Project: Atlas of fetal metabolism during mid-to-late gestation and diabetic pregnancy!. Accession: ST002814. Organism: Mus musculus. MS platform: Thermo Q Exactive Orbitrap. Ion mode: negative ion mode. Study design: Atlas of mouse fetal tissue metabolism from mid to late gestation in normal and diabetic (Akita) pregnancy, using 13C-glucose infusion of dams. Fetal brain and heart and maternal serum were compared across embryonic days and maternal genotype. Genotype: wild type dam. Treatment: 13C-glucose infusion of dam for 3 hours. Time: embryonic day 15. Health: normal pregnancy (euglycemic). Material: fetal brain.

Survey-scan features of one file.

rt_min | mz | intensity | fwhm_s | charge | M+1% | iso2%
16.50 | 654.7851 | 1.2e5 | 17 | - | - | -
16.50 | 632.7898 | 1.2e5 | 17 | - | - | -
16.50 | 401.3687 | 8.7e4 | 17 | - | - | -
16.50 | 314.8992 | 8.4e4 | 21 | - | - | -
16.50 | 453.8489 | 8.1e4 | 17 | - | - | -
16.50 | 908.7053 | 8.0e4 | 17 | - | - | -
16.50 | 368.3828 | 7.8e4 | 17 | 2 | 60 | -
16.50 | 707.7656 | 6.6e4 | 14 | - | - | -
16.50 | 601.8012 | 6.2e4 | 14 | - | - | -
16.50 | 505.8329 | 6.2e4 | 17 | - | - | -
16.50 | 696.7734 | 6.0e4 | 14 | - | - | -
16.50 | 802.7391 | 5.0e4 | 14 | - | - | -
16.50 | 652.7895 | 4.8e4 | 17 | - | - | -
16.50 | 419.8655 | 4.4e4 | 17 | - | - | -
16.50 | 100.9796 | 4.3e4 | 38 | - | - | -
16.50 | 715.7521 | 4.0e4 | 17 | - | - | -
16.50 | 558.8146 | 3.7e4 | 14 | - | - | -
16.50 | 768.7346 | 3.5e4 | 17 | - | - | -
16.50 | 576.7998 | 3.3e4 | 21 | - | - | -
16.50 | 621.7928 | 3.0e4 | 14 | - | - | -
16.50 | 295.4046 | 2.7e4 | 17 | - | - | -
16.50 | 564.7907 | 2.2e4 | 21 | - | - | -
16.50 | 472.8487 | 2.2e4 | 14 | - | - | -
16.50 | 672.7677 | 1.9e4 | 14 | - | - | -
16.56 | 579.8084 | 1.9e5 | 17 | 1 | 15 | -
16.56 | 738.7547 | 1.3e5 | 14 | - | - | -
16.56 | 771.7409 | 1.0e5 | 17 | 1 | 26 | -
16.56 | 378.8850 | 9.1e4 | 24 | - | - | -
16.56 | 348.3867 | 7.3e4 | 24 | 2 | 58 | -
16.56 | 526.8263 | 7.1e4 | 17 | - | - | -
16.56 | 791.7372 | 7.1e4 | 14 | - | - | -
16.56 | 268.9238 | 6.5e4 | 31 | - | - | -
16.56 | 760.7478 | 5.9e4 | 14 | - | - | -
16.56 | 877.7054 | 5.2e4 | 14 | - | - | -
16.56 | 754.0805 | 4.6e4 | 14 | - | - | -
16.56 | 749.7596 | 3.8e4 | 14 | - | - | -
16.56 | 343.8956 | 3.8e4 | 28 | - | - | -
16.56 | 99.0413 | 2.9e4 | 20 | - | - | -
16.56 | 758.7491 | 2.7e4 | 14 | - | - | -
16.56 | 757.7451 | 2.4e4 | 17 | - | - | -
16.56 | 651.7788 | 2.4e4 | 17 | - | - | -
16.56 | 359.8906 | 2.3e4 | 21 | - | - | -
16.56 | 293.9190 | 1.9e4 | 24 | - | - | -
16.62 | 100.9570 | 1.6e5 | 21 | - | - | -
16.62 | 277.9240 | 1.3e5 | 28 | - | - | -
16.62 | 673.7636 | 1.3e5 | 14 | - | - | -
16.62 | 620.7814 | 1.2e5 | 17 | - | - | -
16.62 | 182.9882 | 1.1e5 | 65 | - | - | -
16.62 | 567.7995 | 1.0e5 | 17 | - | - | -
16.62 | 693.7594 | 9.9e4 | 14 | 1 | 34 | -
16.62 | 587.7950 | 8.3e4 | 17 | - | - | -
16.62 | 182.9364 | 8.1e4 | 35 | - | - | -
16.62 | 100.9883 | 7.8e4 | 17 | - | - | -
16.62 | 746.7436 | 7.6e4 | 14 | - | - | -
16.62 | 726.7465 | 7.5e4 | 14 | - | - | -
16.62 | 100.9972 | 6.7e4 | 20 | - | - | -
16.62 | 640.7777 | 6.5e4 | 17 | 1 | 33 | -
16.62 | 237.9314 | 6.4e4 | 28 | - | - | -
16.62 | 779.7291 | 5.8e4 | 17 | - | - | -
16.62 | 662.7725 | 5.7e4 | 21 | - | - | -
16.62 | 160.9634 | 5.3e4 | 55 | - | - | -
16.62 | 461.8361 | 4.9e4 | 17 | - | - | -
16.62 | 246.9416 | 4.9e4 | 21 | - | - | -
16.62 | 356.9028 | 4.7e4 | 31 | - | - | -
16.62 | 799.7254 | 4.3e4 | 14 | - | - | -
16.62 | 188.8689 | 4.2e4 | 14 | - | - | -
16.62 | 821.7161 | 3.9e4 | 14 | - | - | -
16.62 | 440.8850 | 3.8e4 | 24 | - | - | -
16.62 | 852.7102 | 3.7e4 | 14 | - | - | -
16.62 | 832.7097 | 2.9e4 | 21 | - | - | -
16.62 | 228.9566 | 2.8e4 | 20 | - | - | -
16.62 | 534.8137 | 2.5e4 | 17 | - | - | -
16.62 | 164.9769 | 2.2e4 | 17 | - | - | -
16.62 | 220.1461 | 1.7e4 | 312 | - | - | -
16.62 | 171.0764 | 1.4e4 | 87 | - | - | -
16.68 | 375.8682 | 2.1e5 | 17 | - | - | -
16.68 | 628.7688 | 2.0e5 | 14 | - | - | -
16.68 | 522.8047 | 1.8e5 | 17 | - | - | -
16.68 | 96.9868 | 1.7e5 | 20 | - | - | -
16.68 | 840.6972 | 1.6e5 | 14 | - | - | -
16.68 | 734.7328 | 1.2e5 | 10 | - | - | -
16.68 | 200.9563 | 1.2e5 | 62 | - | - | -
16.68 | 134.9842 | 1.1e5 | 59 | - | - | -
16.68 | 100.0002 | 1.1e5 | 34 | - | - | -
16.68 | 562.7972 | 8.9e4 | 17 | - | - | -
16.68 | 946.6608 | 8.1e4 | 14 | - | - | -
16.68 | 182.9548 | 7.1e4 | 303 | - | - | -
16.68 | 124.0002 | 5.8e4 | 31 | - | - | -
16.68 | 147.9615 | 5.5e4 | 20 | - | - | -
16.68 | 187.9542 | 5.1e4 | 24 | - | - | -
16.68 | 924.6780 | 4.2e4 | 17 | - | - | -
16.68 | 143.0313 | 4.0e4 | 28 | - | - | -
16.68 | 165.9721 | 3.9e4 | 17 | - | - | -
16.68 | 253.9264 | 3.6e4 | 21 | - | - | -
16.68 | 81.9896 | 3.4e4 | 28 | - | - | -
16.68 | 617.7763 | 3.3e4 | 17 | - | - | -
16.68 | 376.8665 | 3.1e4 | 21 | - | - | -
16.68 | 302.8898 | 2.8e4 | 21 | - | - | -
16.68 | 818.7120 | 2.5e4 | 17 | - | - | -
16.68 | 150.9612 | 2.3e4 | 14 | - | - | -
